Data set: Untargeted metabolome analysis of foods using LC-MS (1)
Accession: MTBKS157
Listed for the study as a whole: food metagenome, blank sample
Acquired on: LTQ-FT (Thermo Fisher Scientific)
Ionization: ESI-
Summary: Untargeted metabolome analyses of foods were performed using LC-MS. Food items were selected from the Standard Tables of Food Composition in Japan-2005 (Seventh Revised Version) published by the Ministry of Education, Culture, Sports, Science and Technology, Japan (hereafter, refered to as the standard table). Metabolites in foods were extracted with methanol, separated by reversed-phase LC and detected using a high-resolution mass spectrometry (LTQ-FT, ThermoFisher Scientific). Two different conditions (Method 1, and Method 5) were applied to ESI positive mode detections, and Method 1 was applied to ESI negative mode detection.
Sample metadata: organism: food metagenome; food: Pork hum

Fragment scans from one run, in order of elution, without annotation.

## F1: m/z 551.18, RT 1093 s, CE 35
505.25 : 100 | 514.94 : 3

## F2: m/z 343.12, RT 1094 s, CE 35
101.01 : 6 | 113.00 : 16 | 113.97 : 5 | 118.96 : 14 | 130.91 : 6 | 131.97 : 2 | 142.93 : 17 | 144.04 : 4 |
149.06 : 3 | 160.97 : 13 | 161.90 : 6 | 163.05 : 5 | 178.97 : 100 | 180.09 : 26 | 181.11 : 2 | 282.97 : 4

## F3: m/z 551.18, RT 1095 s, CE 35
206.83 : 2 | 505.22 : 100

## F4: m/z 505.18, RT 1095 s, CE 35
160.95 : 54 | 163.07 : 6 | 178.96 : 44 | 181.01 : 3 | 221.13 : 40 | 225.06 : 2 | 250.87 : 3 | 262.94 : 20 |
280.90 : 17 | 313.25 : 2 | 323.16 : 4 | 325.10 : 63 | 340.95 : 7 | 343.31 : 12 | 415.25 : 7 | 450.15 : 3 |
459.15 : 100 | 469.16 : 5 | 487.49 : 2

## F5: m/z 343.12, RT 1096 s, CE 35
100.86 : 6 | 112.98 : 20 | 113.96 : 5 | 118.98 : 17 | 119.98 : 3 | 124.98 : 4 | 130.95 : 7 | 131.94 : 3 |
142.91 : 20 | 144.03 : 9 | 149.04 : 2 | 160.93 : 18 | 161.94 : 3 | 175.16 : 3 | 178.92 : 100 | 180.01 : 37 |
181.10 : 2 | 283.13 : 3

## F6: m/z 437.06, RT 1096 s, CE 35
223.08 : 4 | 238.97 : 5 | 255.26 : 11 | 256.98 : 5 | 259.05 : 4 | 280.95 : 11 | 293.26 : 11 | 301.04 : 7 |
302.28 : 24 | 304.95 : 5 | 309.04 : 7 | 310.90 : 4 | 322.04 : 3 | 324.45 : 11 | 338.86 : 6 | 344.24 : 7 |
345.05 : 6 | 346.08 : 6 | 347.04 : 33 | 362.91 : 6 | 365.21 : 4 | 369.25 : 8 | 389.04 : 12 | 391.24 : 18 |
401.19 : 100 | 414.95 : 6 | 419.17 : 8 | 421.21 : 5

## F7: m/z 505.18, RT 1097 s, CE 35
142.98 : 2 | 160.95 : 56 | 162.99 : 5 | 167.08 : 2 | 178.94 : 62 | 181.09 : 3 | 221.07 : 56 | 241.75 : 3 |
262.87 : 22 | 280.96 : 28 | 306.99 : 2 | 322.96 : 4 | 325.26 : 100 | 338.90 : 2 | 341.02 : 10 | 343.18 : 19 |
379.18 : 4 | 407.24 : 2 | 436.97 : 4 | 449.22 : 3 | 450.17 : 3 | 459.12 : 97 | 465.80 : 4 | 467.06 : 2 |
487.20 : 2

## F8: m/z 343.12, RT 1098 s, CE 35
100.98 : 10 | 113.00 : 21 | 113.92 : 7 | 118.94 : 15 | 120.01 : 3 | 130.99 : 4 | 143.06 : 18 | 144.08 : 9 |
148.89 : 5 | 161.03 : 20 | 162.05 : 8 | 164.05 : 2 | 178.95 : 100 | 179.96 : 50 | 181.23 : 2 | 283.12 : 3 |
286.36 : 2

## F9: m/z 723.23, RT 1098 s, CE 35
210.91 : 3 | 219.16 : 9 | 283.97 : 12 | 361.09 : 9 | 378.22 : 5 | 379.14 : 100 | 506.98 : 2 | 562.10 : 5 |
592.23 : 11 | 603.30 : 24 | 632.42 : 8 | 662.54 : 3 | 665.14 : 15 | 677.28 : 17 | 684.88 : 53 | 686.89 : 33 |
687.65 : 30 | 703.89 : 38 | 704.97 : 42

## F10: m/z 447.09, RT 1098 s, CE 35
379.28 : 2 | 401.12 : 100 | 409.27 : 2 | 411.14 : 3

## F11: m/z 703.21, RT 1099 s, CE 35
667.27 : 100

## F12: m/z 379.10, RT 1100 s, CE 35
343.23 : 100

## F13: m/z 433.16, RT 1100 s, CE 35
343.20 : 100 | 397.12 : 4

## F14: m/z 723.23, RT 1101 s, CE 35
280.90 : 6 | 328.86 : 5 | 378.91 : 100 | 439.19 : 8 | 542.89 : 18 | 552.28 : 6 | 558.99 : 9 | 603.40 : 5 |
632.95 : 7 | 638.57 : 11 | 676.87 : 30 | 685.14 : 23 | 686.94 : 23 | 705.20 : 17

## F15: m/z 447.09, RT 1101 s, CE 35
401.18 : 100 | 429.20 : 3

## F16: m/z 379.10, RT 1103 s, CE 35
343.17 : 100

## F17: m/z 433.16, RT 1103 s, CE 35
343.14 : 100 | 397.17 : 5

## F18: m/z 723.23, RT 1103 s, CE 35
259.14 : 9 | 319.31 : 11 | 361.10 : 9 | 377.27 : 18 | 379.25 : 100 | 412.86 : 6 | 505.34 : 26 | 543.41 : 11 |
578.29 : 17 | 580.48 : 22 | 592.00 : 8 | 606.76 : 10 | 612.10 : 23 | 633.13 : 9 | 639.12 : 17 | 650.17 : 21 |
673.70 : 13 | 676.98 : 59 | 685.19 : 56 | 686.97 : 56 | 704.24 : 22 | 705.18 : 57 | 706.00 : 7

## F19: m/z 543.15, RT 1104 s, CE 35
198.92 : 2 | 505.23 : 100 | 506.24 : 29 | 507.22 : 17

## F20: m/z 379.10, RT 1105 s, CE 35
343.22 : 100

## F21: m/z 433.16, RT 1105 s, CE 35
343.15 : 100 | 397.07 : 5

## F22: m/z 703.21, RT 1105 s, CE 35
667.25 : 100

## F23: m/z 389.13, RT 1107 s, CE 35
343.22 : 100 | 370.87 : 3

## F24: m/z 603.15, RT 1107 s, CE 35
259.07 : 72 | 505.28 : 100 | 513.04 : 10 | 565.27 : 6 | 567.22 : 5 | 585.20 : 15

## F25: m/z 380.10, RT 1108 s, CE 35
343.16 : 92 | 344.16 : 100

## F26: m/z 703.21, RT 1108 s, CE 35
667.28 : 100

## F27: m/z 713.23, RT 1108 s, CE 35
265.03 : 2 | 369.12 : 100 | 427.82 : 2 | 523.12 : 2 | 545.98 : 3 | 584.75 : 3 | 623.10 : 14 | 624.79 : 3 |
667.18 : 13 | 674.91 : 3 | 682.20 : 4

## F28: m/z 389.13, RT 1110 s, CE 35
343.17 : 100

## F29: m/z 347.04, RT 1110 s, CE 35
150.84 : 5 | 192.90 : 3 | 210.97 : 100 | 242.12 : 4

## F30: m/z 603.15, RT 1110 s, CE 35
258.99 : 87 | 340.89 : 3 | 369.12 : 3 | 505.22 : 100 | 513.02 : 6 | 559.05 : 2 | 565.27 : 4 | 566.87 : 6 |
585.10 : 7

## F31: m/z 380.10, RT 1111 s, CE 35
343.24 : 100 | 344.18 : 95

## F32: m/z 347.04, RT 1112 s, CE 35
150.98 : 4 | 193.00 : 3 | 211.05 : 100

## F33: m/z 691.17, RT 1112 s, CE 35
347.03 : 100

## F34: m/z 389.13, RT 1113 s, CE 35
343.15 : 100

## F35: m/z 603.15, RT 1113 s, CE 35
241.02 : 3 | 256.93 : 2 | 258.95 : 100 | 369.10 : 3 | 505.27 : 95 | 513.21 : 7 | 565.24 : 2 | 566.50 : 3 |
567.18 : 13 | 585.21 : 4

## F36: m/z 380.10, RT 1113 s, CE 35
343.19 : 32 | 344.18 : 100

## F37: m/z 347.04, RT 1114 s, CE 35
150.92 : 5 | 193.07 : 3 | 210.98 : 100

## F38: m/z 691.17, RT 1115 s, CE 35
347.09 : 100

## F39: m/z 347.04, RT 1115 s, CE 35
150.93 : 6 | 192.92 : 3 | 210.98 : 100 | 211.96 : 10

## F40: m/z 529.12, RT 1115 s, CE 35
347.06 : 100

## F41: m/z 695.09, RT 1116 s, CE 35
329.17 : 2 | 347.09 : 100 | 427.09 : 47

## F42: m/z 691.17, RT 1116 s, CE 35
347.07 : 100

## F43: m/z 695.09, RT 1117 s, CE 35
329.10 : 2 | 347.08 : 100 | 427.07 : 46

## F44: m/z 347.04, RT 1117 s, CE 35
150.98 : 5 | 193.00 : 3 | 210.96 : 100 | 212.06 : 14

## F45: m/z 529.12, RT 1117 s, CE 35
347.06 : 100

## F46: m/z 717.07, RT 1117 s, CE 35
313.08 : 4 | 347.07 : 19 | 431.05 : 5 | 449.05 : 100

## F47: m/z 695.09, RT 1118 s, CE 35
329.11 : 3 | 347.13 : 100 | 427.07 : 52

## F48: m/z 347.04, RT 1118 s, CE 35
150.98 : 6 | 192.99 : 2 | 211.01 : 100 | 212.02 : 14

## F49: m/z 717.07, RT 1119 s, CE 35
313.05 : 5 | 347.08 : 17 | 431.19 : 4 | 449.02 : 100

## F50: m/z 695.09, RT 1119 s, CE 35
329.18 : 3 | 347.15 : 100 | 348.19 : 4 | 427.11 : 53

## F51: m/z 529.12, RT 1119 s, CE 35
347.05 : 100
